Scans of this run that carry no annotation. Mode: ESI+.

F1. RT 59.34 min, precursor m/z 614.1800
strong (>30%): 287.006 357.067 149.045 359.065 285.009 358.067 301.058 223.080 286.009 221.084 288.006 151.041
medium (5-30%): 356.070 289.003 241.091 283.048 239.094 404.980 299.061 355.069 402.981 222.084 346.974 167.055 300.063 422.990 302.060 240.095 403.983 420.991 150.043 169.052 303.056 268.995 281.050 421.992

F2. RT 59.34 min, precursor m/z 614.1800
strong (>30%): 357.174 359.165 358.169 356.189
medium (5-30%): 355.150 581.245 597.304 283.110
weak (<5%): 373.168 223.129 375.217 595.931 374.165

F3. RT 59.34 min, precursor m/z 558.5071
strong (>30%): 441.485
medium (5-30%): 440.483 427.472 118.123 541.402 135.080 219.100 133.085
weak (<5%): 204.101 426.458 184.070 217.122 500.486 109.100 288.037 210.935

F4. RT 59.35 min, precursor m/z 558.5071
strong (>30%): 541.531 540.676 523.556 313.314
medium (5-30%): 539.617 417.407 522.422 520.880 498.597 495.734 502.587
weak (<5%): 516.715 349.263 501.749 514.571 499.473 259.295 525.634

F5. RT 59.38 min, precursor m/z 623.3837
strong (>30%): 511.260
medium (5-30%): 455.197 567.322
weak (<5%): 399.136

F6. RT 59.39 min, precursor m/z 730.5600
strong (>30%): 184.073
medium (5-30%): 340.292 339.289 341.295

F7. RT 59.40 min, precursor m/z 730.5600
strong (>30%): 391.310 390.335 392.304
medium (5-30%): 712.672 340.309 711.677 589.632 339.310 184.048 341.313

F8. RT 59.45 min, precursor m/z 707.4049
strong (>30%): 184.073
medium (5-30%): 322.014 95.086 185.077 109.101 97.101
weak (<5%): 123.117 111.117

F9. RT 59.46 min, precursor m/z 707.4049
strong (>30%): 351.364 690.296 184.033 322.023
medium (5-30%): 333.359 565.638 688.807 566.733
weak (<5%): 184.988 564.624

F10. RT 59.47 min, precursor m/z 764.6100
strong (>30%): 184.073
medium (5-30%): 185.077 186.078
weak (<5%): 125.000

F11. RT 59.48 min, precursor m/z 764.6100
strong (>30%): 184.049 185.012
medium (5-30%): 186.026

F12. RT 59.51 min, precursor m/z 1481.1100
strong (>30%): 753.678 752.678 760.742 720.713 746.789 729.748 728.725 747.739 721.750 390.252
medium (5-30%): 735.766 392.369 734.681 761.764 1002.000 718.699 734.059 748.724 980.051 979.194 732.751 779.798 393.368 762.776 774.755 1001.123 719.865 587.701 1422.310 778.837 611.578 777.816 917.923 763.770 943.720 775.961

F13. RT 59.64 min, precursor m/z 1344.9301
strong (>30%): 1084.545 1124.041 585.893 1300.134 1327.421 851.094 1256.206 796.231 1319.527 264.014 620.459 1244.048 779.881 1023.332 678.529 1245.375 1087.682 1056.514 803.442 1326.252 642.385 387.703 581.346 1328.636 816.640 1332.964 761.953 1198.596
medium (5-30%): 1162.235 354.737 1276.007 1028.289 777.640 873.291 1304.128 1108.942

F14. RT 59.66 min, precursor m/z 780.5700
strong (>30%): 393.349 392.360 394.340 639.666 388.344 762.700
medium (5-30%): 389.364 387.347 638.736 761.772
weak (<5%): 391.388 390.347

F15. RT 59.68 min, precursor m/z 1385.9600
strong (>30%): 1182.788 820.863 1184.114 1323.300 450.267 1368.031 1185.174 1328.020 272.080 818.105 1235.912 1020.929 1116.528
medium (5-30%): 929.825 562.157 664.109 1000.983 1022.211 810.931 1294.387 1260.496 859.926 1111.453 643.099 1377.862 457.688 1216.455 296.033 490.068 484.893 898.647 788.290 791.175 1251.718 527.944 455.419

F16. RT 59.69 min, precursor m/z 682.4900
strong (>30%): 665.624 664.676
medium (5-30%): 537.714 584.833 545.814 649.763 442.433 395.377 653.833 558.523 674.206 623.310 288.185 646.812 663.122
weak (<5%): 502.657 269.198 440.346 493.544 309.268 506.546 629.345 655.927 605.555 154.196 536.463 555.723 608.577 626.689 184.147 520.509 261.846 651.808 645.905 271.287 663.772

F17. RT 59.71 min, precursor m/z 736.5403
strong (>30%): 184.073 295.318 294.315
medium (5-30%): 185.077 186.077 296.322 551.329 495.265
weak (<5%): 607.390

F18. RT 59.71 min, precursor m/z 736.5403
strong (>30%): 663.504 184.050 294.347 295.306
medium (5-30%): 185.047 607.581 718.844
weak (<5%): 186.060 692.617 664.684 719.648 551.519 448.488 284.352

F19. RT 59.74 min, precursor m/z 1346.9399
strong (>30%): 762.880 1143.883 1258.137 819.938 657.737 1144.908 358.090 1185.259 1263.030
medium (5-30%): 763.816 652.633 519.719 1173.620 573.209 324.285 640.071 732.661 1000.181 1069.907 842.624 772.301 597.632 982.233 979.478 424.114 1222.504 1290.345 781.585 1279.338 741.905 649.537 1180.670 1188.254 1261.859 1287.877 449.401

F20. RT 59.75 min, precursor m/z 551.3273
strong (>30%): 440.206 496.268 439.203 384.144 383.140
medium (5-30%): 495.265 328.081 327.077

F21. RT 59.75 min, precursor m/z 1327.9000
strong (>30%): 664.579 665.633 663.517 495.414 608.494 496.331
medium (5-30%): 607.433 609.559 552.505 553.418 497.493 762.936 551.425 439.419
weak (<5%): 788.833 327.192

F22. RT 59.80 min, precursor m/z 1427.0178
strong (>30%): 1386.220 766.552
medium (5-30%): 1110.339 764.463 964.446 1222.968 1063.552 1332.016 1025.151 798.503 1209.164 1410.759 1381.196 1403.676 379.895 839.559 754.959 1151.096 1311.469 845.188 615.204 1302.265 719.224 1288.178 1040.487 1274.919 644.698 807.403 962.407 599.447 877.774 1305.336 595.157 999.537 1350.706 1337.178

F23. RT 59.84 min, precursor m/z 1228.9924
strong (>30%): 1229.007 788.780 789.911 709.445 1211.135 972.574 703.664 530.232 718.747 775.836 1214.940
medium (5-30%): 763.745 1169.168 363.933 457.982 1214.182 924.037 735.631 366.282 905.735 671.630 760.991 734.169 446.496 663.547 714.986 421.769 806.822 527.962 697.057 1170.465 675.726 413.262 248.000 1023.801 1079.291

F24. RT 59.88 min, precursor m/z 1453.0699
strong (>30%): 788.709 1234.231 1405.781 721.878 797.725 1154.050 962.973 516.136 802.638 1367.792 610.463 1264.510 1125.964 1096.377 1436.282 1395.311 841.922 1353.558 992.151 1272.031 1419.504
medium (5-30%): 343.788 980.434 1289.561 911.594 1135.597 724.348 922.343 496.795 868.848 1437.311 1233.392 1028.619 1341.502 1076.855 1364.946

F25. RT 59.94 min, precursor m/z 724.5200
strong (>30%): 665.542 364.328 664.680 681.648
medium (5-30%): 706.681 361.279 663.611 186.108 184.106 583.777 707.650 705.855
weak (<5%): 609.479 608.475 600.607 386.359 667.909 340.420 668.712

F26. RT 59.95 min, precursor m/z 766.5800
strong (>30%): 378.346 389.346
medium (5-30%): 748.694 625.724 184.058 586.698 585.773
weak (<5%): 185.094 611.683 707.657 186.050 406.450 390.294 668.612

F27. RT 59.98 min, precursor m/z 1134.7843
strong (>30%): 1117.500 630.808 309.260
medium (5-30%): 508.484 830.850 912.561 969.015 665.599 890.790 254.252 765.756 455.231 1079.320 1129.675 901.297 602.764 421.160 519.581 706.270 930.214 879.500 872.281 888.571 325.705 865.416 1110.235 999.078 539.008 809.824 868.371 632.753 496.439 874.965 407.435 652.025 863.702

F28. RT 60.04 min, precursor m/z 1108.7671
strong (>30%): 255.312 1091.198 532.551 444.269 826.020
medium (5-30%): 698.766 929.153 881.944 272.908 756.534 785.018 1082.343 378.425 996.259 1008.902 769.734 802.903 334.061 739.484 821.886 1051.881 283.247 867.781 523.772 948.614 625.927 782.937 984.989 538.874 602.753 1089.422 792.089 805.805 737.283 1083.318 561.401

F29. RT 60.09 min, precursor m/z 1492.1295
strong (>30%): 184.073 606.553 605.548 607.554
medium (5-30%): 551.314 1159.540 495.247 1185.138 608.372
weak (<5%): 191.212 1191.266 1377.880 1388.516 920.879 935.528 123.929 729.535 300.364 238.813 812.510 1352.792 354.227 287.129 200.057 438.968

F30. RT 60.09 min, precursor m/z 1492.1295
strong (>30%): 606.649 605.627 747.666 607.623 746.681 748.649
medium (5-30%): 746.059

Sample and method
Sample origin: Homo sapiens
Acquired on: LTQ Orbitrap Velos
Study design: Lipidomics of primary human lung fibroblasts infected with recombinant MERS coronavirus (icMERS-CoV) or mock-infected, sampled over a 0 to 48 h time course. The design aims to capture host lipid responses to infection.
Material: primary lung fibroblasts
Treatment: icMERS-CoV infection
Method: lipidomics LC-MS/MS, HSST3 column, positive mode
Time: 24 h
Title: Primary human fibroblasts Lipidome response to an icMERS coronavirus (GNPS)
